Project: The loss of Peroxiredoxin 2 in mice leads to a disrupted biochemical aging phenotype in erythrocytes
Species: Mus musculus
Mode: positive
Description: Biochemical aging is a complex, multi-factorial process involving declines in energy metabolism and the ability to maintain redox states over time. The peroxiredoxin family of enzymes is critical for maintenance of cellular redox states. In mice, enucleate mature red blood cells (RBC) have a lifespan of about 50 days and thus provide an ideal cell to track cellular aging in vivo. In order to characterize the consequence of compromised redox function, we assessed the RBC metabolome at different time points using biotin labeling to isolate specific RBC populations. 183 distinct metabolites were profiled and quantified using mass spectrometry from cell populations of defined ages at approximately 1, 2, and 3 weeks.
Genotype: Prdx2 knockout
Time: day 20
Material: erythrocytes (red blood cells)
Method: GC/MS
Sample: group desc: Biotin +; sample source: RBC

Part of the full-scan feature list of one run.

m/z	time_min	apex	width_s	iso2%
449.4	14.71	5.1e5	1	-
220.3	14.71	4.6e5	2	-
112.1	14.71	4.4e5	2	-
99.1	14.71	4.0e5	2	-
302.4	14.71	3.9e5	2	-
464.5	14.71	3.8e5	1	14
343.2	14.71	3.4e5	2	21
84.2	14.71	3.2e5	2	-
201.0	14.71	3.0e5	2	-
86.2	14.71	2.9e5	2	-
151.2	14.71	1.1e6	2	-
206.3	14.71	7.7e5	2	-
136.2	14.71	6.0e5	2	-
138.2	14.71	4.2e5	2	-
367.5	14.72	8.7e5	1	-
205.2	14.72	8.4e5	2	-
110.1	14.72	6.0e5	2	-
80.2	14.72	5.5e5	3	-
179.2	14.72	5.4e5	2	-
260.3	14.72	5.2e5	2	-
68.1	14.72	3.9e5	2	-
154.2	14.72	3.6e5	2	-
90.2	14.72	3.1e5	1	-
98.2	14.72	3.0e5	2	-
352.5	14.72	2.9e5	2	-
129.0	14.72	2.4e7	1	20
329.3	14.72	1.5e7	1	4
73.0	14.72	1.4e7	1	-
75.0	14.72	8.5e6	1	-
368.4	14.72	7.7e6	1	6
95.1	14.72	6.8e6	1	25
119.1	14.72	6.5e6	1	-
121.1	14.72	6.0e6	1	-
353.3	14.72	5.8e6	1	6
57.1	14.72	5.5e6	1	7
81.1	14.72	5.3e6	1	-
107.1	14.72	4.9e6	1	-
145.2	14.72	4.7e6	1	-
55.1	14.72	4.6e6	1	-
105.1	14.72	4.3e6	1	-
69.1	14.72	4.3e6	1	-
328.3	14.72	4.2e6	1	-
133.1	14.72	4.0e6	1	-
120.2	14.72	4.0e6	1	-
71.1	14.72	3.8e6	1	-
147.2	14.72	3.8e6	1	-
159.1	14.72	3.5e6	1	-
93.1	14.72	3.5e6	1	-
109.1	14.72	3.5e6	1	-
79.1	14.72	3.2e6	1	-
143.1	14.72	3.1e6	1	-
91.1	14.72	2.9e6	1	-
161.2	14.72	2.9e6	1	-
255.3	14.72	2.8e6	1	7
247.3	14.72	2.7e6	2	-
213.2	14.72	2.7e6	1	-
135.1	14.72	2.6e6	1	-
67.1	14.72	2.6e6	1	-
160.2	14.72	2.5e6	1	-
117.1	14.72	2.3e6	1	-
83.1	14.72	2.2e6	1	-
458.4	14.72	2.2e6	1	10
163.2	14.72	2.0e6	2	-
123.1	14.72	2.0e6	2	-
149.2	14.72	1.9e6	2	-
146.2	14.72	1.8e6	1	-
74.1	14.72	1.8e6	1	-
173.2	14.72	1.8e6	1	-
144.2	14.72	1.8e6	1	-
327.3	14.72	1.7e6	1	-
203.2	14.72	1.6e6	1	-
157.2	14.72	1.6e6	1	-
132.1	14.72	1.5e6	2	-
275.3	14.72	1.5e6	2	6
217.2	14.72	1.5e6	1	-
199.2	14.72	1.5e6	1	-
134.2	14.72	1.5e6	2	-
94.2	14.72	1.4e6	2	-
77.1	14.72	1.3e6	1	-
111.1	14.72	1.3e6	2	-
106.1	14.72	1.2e6	1	-
108.1	14.72	1.2e6	2	-
158.2	14.72	1.2e6	1	-
175.2	14.72	1.2e6	1	-
233.3	14.72	1.2e6	2	22
219.2	14.72	1.2e6	2	-
326.3	14.72	1.2e6	1	-
118.1	14.72	1.1e6	1	-
148.2	14.72	1.1e6	2	-
189.2	14.72	1.1e6	1	-
443.4	14.72	1.1e6	1	9
215.3	14.72	1.1e6	1	-
122.2	14.72	1.1e6	2	-
155.1	14.72	1.1e6	1	-
185.2	14.72	1.1e6	1	-
162.2	14.72	1.1e6	2	-
201.3	14.72	9.9e5	1	-
92.1	14.72	9.8e5	1	-
127.2	14.72	9.7e5	2	-
137.1	14.72	9.5e5	2	-
171.1	14.72	9.0e5	1	-
56.1	14.72	8.9e5	1	-
68.3	14.72	8.8e5	2	-
191.2	14.72	8.8e5	2	-
142.1	14.72	8.5e5	1	-
193.2	14.72	8.4e5	2	-
301.3	14.72	8.3e5	1	-
246.4	14.72	8.3e5	2	-
187.2	14.72	8.2e5	1	-
115.1	14.72	8.2e5	1	-
70.2	14.72	8.1e5	2	-
214.3	14.72	8.0e5	1	-
82.2	14.72	7.7e5	2	-
177.2	14.72	7.6e5	2	-
116.1	14.72	7.3e5	1	-
274.4	14.72	7.2e5	1	-
245.5	14.72	7.2e5	1	-
229.2	14.72	6.9e5	1	-
85.1	14.72	6.8e5	2	-
174.2	14.72	6.6e5	1	-
227.2	14.72	6.3e5	1	-
80.1	14.72	6.1e5	2	-
259.3	14.72	6.1e5	1	-
172.2	14.72	5.9e5	1	-
228.2	14.72	5.8e5	1	-
340.5	14.72	5.7e5	2	-
104.1	14.72	5.5e5	2	-
325.3	14.72	5.5e5	1	-
197.2	14.72	5.4e5	1	-
366.8	14.72	5.4e5	2	-
181.2	14.72	5.3e5	1	-
273.4	14.72	5.3e5	1	-
103.1	14.72	5.2e5	1	-
216.2	14.72	4.9e5	1	-
141.1	14.72	4.9e5	1	-
169.1	14.72	4.8e5	1	-
183.2	14.72	4.7e5	1	-
188.3	14.72	4.6e5	1	-
196.2	14.72	4.6e5	1	-
78.1	14.72	4.5e5	2	-
200.2	14.72	4.3e5	1	-
195.2	14.72	4.2e5	1	-
176.2	14.72	4.1e5	2	-
178.2	14.72	4.0e5	2	-
241.2	14.72	4.0e5	1	-
186.2	14.72	3.9e5	1	-
54.3	14.72	3.9e5	1	-
101.1	14.72	3.8e5	1	-
202.3	14.72	3.8e5	2	-
190.3	14.72	3.7e5	2	-
313.3	14.72	3.7e5	1	-
198.2	14.72	3.7e5	1	-
53.1	14.72	3.6e5	1	-
311.2	14.72	3.5e5	1	-
231.2	14.72	3.5e5	2	-
339.5	14.72	3.4e5	1	-
232.2	14.72	3.3e5	2	-
192.3	14.72	3.3e5	2	-
366.0	14.72	3.2e5	1	-
194.2	14.72	3.2e5	1	-
89.1	14.72	3.2e5	1	-
283.2	14.72	3.2e5	2	-
254.1	14.72	3.2e5	2	-
442.7	14.72	3.0e5	1	-
66.3	14.72	3.0e5	1	-
299.4	14.72	2.9e5	1	-
61.1	14.72	2.9e5	1	-
170.2	14.72	2.8e5	1	-
254.4	14.72	4.2e5	2	-
156.2	14.72	4.1e5	2	-
352.0	14.72	3.9e5	2	-
245.0	14.72	3.9e5	2	-
206.4	14.95	3.9e5	5	-
206.2	15.07	3.2e5	2	-
72.4	15.61	4.3e5	2	-
206.1	15.62	3.3e5	16	-
206.4	15.72	3.7e5	6	-
96.1	15.80	2.8e5	8	-
311.3	15.88	4.5e5	3	-
206.4	15.90	6.2e5	3	-
309.3	15.97	3.1e5	2	-
96.0	16.15	3.1e5	3	-
206.2	16.23	3.1e5	4	-
206.4	16.35	4.7e5	3	-
311.3	16.37	7.2e5	2	10
280.5	16.38	3.2e5	1	-
206.3	16.54	4.7e5	1	-
206.3	16.76	3.9e5	3	-
191.1	16.76	3.3e5	25	-
206.2	16.84	4.4e5	3	-
72.4	16.96	3.0e5	3	-
146.7	17.06	2.8e5	2	-
191.1	17.19	3.4e5	24	-
72.4	17.23	2.8e5	1	-
206.1	17.28	3.1e5	3	-
206.4	17.38	4.6e5	3	-
280.7	17.44	3.9e5	2	-
206.3	17.51	5.8e5	1	-
206.6	17.62	6.0e5	2	-
206.4	17.95	3.6e5	3	-
